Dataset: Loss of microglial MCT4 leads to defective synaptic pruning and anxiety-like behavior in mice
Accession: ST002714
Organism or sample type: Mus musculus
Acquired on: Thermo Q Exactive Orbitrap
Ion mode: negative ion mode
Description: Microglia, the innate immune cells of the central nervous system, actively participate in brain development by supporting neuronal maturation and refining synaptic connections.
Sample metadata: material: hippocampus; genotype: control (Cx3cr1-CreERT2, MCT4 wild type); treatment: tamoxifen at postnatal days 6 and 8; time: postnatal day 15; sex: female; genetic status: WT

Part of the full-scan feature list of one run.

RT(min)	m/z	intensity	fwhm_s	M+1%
3.91	317.779	4.2e4	12	-
3.91	259.022	3.4e4	14	-
3.91	136.885	1.2e4	6	-
3.91	158.924	1.0e4	7	-
3.91	162.099	6.5e3	10	-
3.91	162.018	5.9e3	13	-
3.91	306.990	5.7e3	10	-
3.91	392.761	3.9e3	3	-
3.92	374.796	1.9e4	8	-
3.92	323.028	1.3e4	15	-
3.92	240.858	9.8e3	14	-
3.93	318.836	1.2e4	12	-
3.94	194.945	6.4e4	10	-
3.94	176.942	1.4e4	12	-
3.94	196.975	5.5e3	10	-
3.94	338.066	5.0e3	11	-
3.94	315.784	4.7e3	6	-
3.94	89.013	7.3e3	16	-
3.95	171.005	5.7e4	19	-
3.95	194.901	3.7e4	4	-
3.95	96.971	1.3e4	12	-
3.95	239.860	1.1e4	16	-
3.95	375.805	5.5e3	5	-
3.95	302.826	4.8e3	9	-
3.95	264.820	4.2e3	5	-
3.96	116.923	2.4e4	11	-
3.96	242.859	1.5e4	13	-
3.96	175.945	1.4e4	16	-
3.96	136.963	1.2e4	4	-
3.96	116.924	2.2e4	15	-
3.96	294.848	7.0e3	7	-
3.96	244.861	6.9e3	12	-
3.96	145.031	6.8e3	4	-
3.96	219.858	6.3e3	9	-
3.96	322.044	5.9e3	10	-
3.96	238.859	5.7e3	13	-
3.96	197.909	4.9e3	5	-
3.97	102.054	5.2e3	18	-
3.97	292.946	4.7e3	14	-
3.98	136.897	1.8e4	5	-
